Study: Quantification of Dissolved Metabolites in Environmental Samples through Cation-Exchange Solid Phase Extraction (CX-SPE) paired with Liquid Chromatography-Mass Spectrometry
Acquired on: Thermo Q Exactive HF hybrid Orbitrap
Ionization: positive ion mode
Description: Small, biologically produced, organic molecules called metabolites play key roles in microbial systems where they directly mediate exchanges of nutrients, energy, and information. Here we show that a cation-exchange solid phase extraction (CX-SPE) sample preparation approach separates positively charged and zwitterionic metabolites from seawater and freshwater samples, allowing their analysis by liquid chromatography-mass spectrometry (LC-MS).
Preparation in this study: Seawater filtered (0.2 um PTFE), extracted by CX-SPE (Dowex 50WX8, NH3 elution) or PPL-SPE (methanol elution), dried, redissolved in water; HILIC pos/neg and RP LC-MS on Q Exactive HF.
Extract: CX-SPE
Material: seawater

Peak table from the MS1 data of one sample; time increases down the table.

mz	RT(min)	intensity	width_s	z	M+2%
399.891	11.93	1.6e4	92	-	-
108.045	11.93	1.5e4	21	-	-
131.126	11.93	1.5e4	9	-	-
134.071	11.93	1.4e4	116	-	-
213.094	11.97	2.7e4	6	-	-
158.986	11.97	1.5e4	11	-	-
252.048	11.97	1.4e4	8	-	-
144.081	11.98	1.5e4	21	-	-
86.097	12.00	1.4e4	26	-	-
128.071	12.03	1.3e4	37	-	-
77.039	12.05	1.4e4	30	-	-
115.051	12.05	1.4e4	46	-	-
400.888	12.06	6.2e4	113	-	-
317.997	12.06	1.7e4	15	-	-
438.830	12.06	1.6e4	80	-	-
229.072	12.06	1.5e4	15	-	-
176.103	12.08	3.0e4	21	-	-
198.085	12.08	1.7e4	14	-	-
98.985	12.08	1.3e4	45	-	-
218.936	12.13	8.2e4	104	-	-
133.063	12.13	1.8e4	9	-	-
67.030	12.13	1.4e4	13	-	-
300.885	12.15	7.6e4	77	-	-
134.045	12.15	3.6e4	18	-	-
103.062	12.15	1.7e4	20	-	-
474.894	12.15	1.6e4	26	-	-
118.061	12.19	4.5e4	10	-	-
336.862	12.19	2.4e4	99	-	-
276.895	12.19	2.2e4	53	-	-
178.009	12.19	1.9e4	14	-	-
174.113	12.23	1.4e4	13	-	-
360.852	12.23	1.4e4	22	-	-
181.034	12.24	7.4e4	268	-	-
201.033	12.24	4.3e4	12	-	-
423.183	12.24	1.5e4	22	-	-
397.398	12.24	1.3e4	4	-	-
115.123	12.26	3.7e4	86	-	-
378.863	12.26	2.8e4	74	-	-
382.877	12.26	2.4e4	80	-	-
262.900	12.26	1.7e4	60	-	-
358.844	12.26	1.5e4	25	-	-
348.166	12.26	1.3e4	18	-	-
86.072	12.28	1.5e4	164	-	-
170.097	12.28	1.3e4	30	-	-
322.867	12.32	2.6e4	71	-	-
130.098	12.32	2.4e4	7	-	-
141.074	12.32	2.2e4	6	-	-
114.103	12.32	2.1e4	7	-	-
100.051	12.32	1.8e4	20	-	-
133.063	12.32	1.7e4	8	-	-
239.149	12.32	1.4e4	162	-	-
294.952	12.34	6.7e4	262	-	-
137.984	12.34	1.7e4	68	-	-
139.098	12.34	1.5e4	42	-	-
96.958	12.34	1.4e4	49	-	-
240.918	12.36	3.9e4	67	-	-
347.139	12.36	2.9e4	18	-	-
274.996	12.36	1.9e4	17	-	-
340.042	12.36	1.6e4	50	-	-
150.091	12.36	1.4e4	137	-	-
210.930	12.36	1.4e4	25	-	-
587.249	12.37	3.6e4	64	-	-
126.078	12.37	2.1e4	62	-	-
279.903	12.37	2.0e4	91	-	-
402.884	12.37	2.0e4	34	-	-
422.869	12.37	1.6e4	63	-	-
89.060	12.37	1.4e4	33	-	-
256.264	12.37	1.3e4	40	-	-
357.990	12.39	1.4e4	16	-	-
140.959	12.41	7.9e4	199	-	-
133.064	12.41	2.4e4	44	-	-
304.900	12.41	1.7e4	57	-	-
317.997	12.41	1.6e4	17	-	-
204.913	12.41	1.5e4	36	-	-
130.958	12.46	1.5e4	41	-	-
290.884	12.46	1.5e4	38	-	-
230.150	12.47	1.9e4	221	-	-
332.869	12.47	1.3e4	23	-	-
158.067	12.49	2.3e4	12	-	-
180.049	12.50	3.1e4	12	-	-
335.978	12.50	1.9e4	228	-	-
176.067	12.52	4.6e4	11	-	-
108.081	12.52	1.5e4	11	-	-
97.051	12.54	1.7e4	17	-	-
77.039	12.54	1.3e4	16	-	-
84.081	12.55	1.4e4	84	-	-
70.041	12.57	1.4e4	14	-	-
150.113	12.59	1.4e4	47	-	-
209.013	12.62	2.2e4	181	-	-
120.081	12.62	1.4e4	12	-	-
145.097	12.62	1.3e4	36	-	-
457.087	12.63	2.9e4	13	-	-
610.215	12.63	2.2e4	10	-	-
477.104	12.63	1.8e4	11	-	-
136.076	12.63	1.5e4	492	-	-
541.069	12.63	1.5e4	6	-	-
180.102	12.63	1.5e4	16	-	-
337.153	12.65	4.6e4	10	-	-
398.125	12.65	3.3e4	11	-	-
505.093	12.65	3.1e4	10	-	-
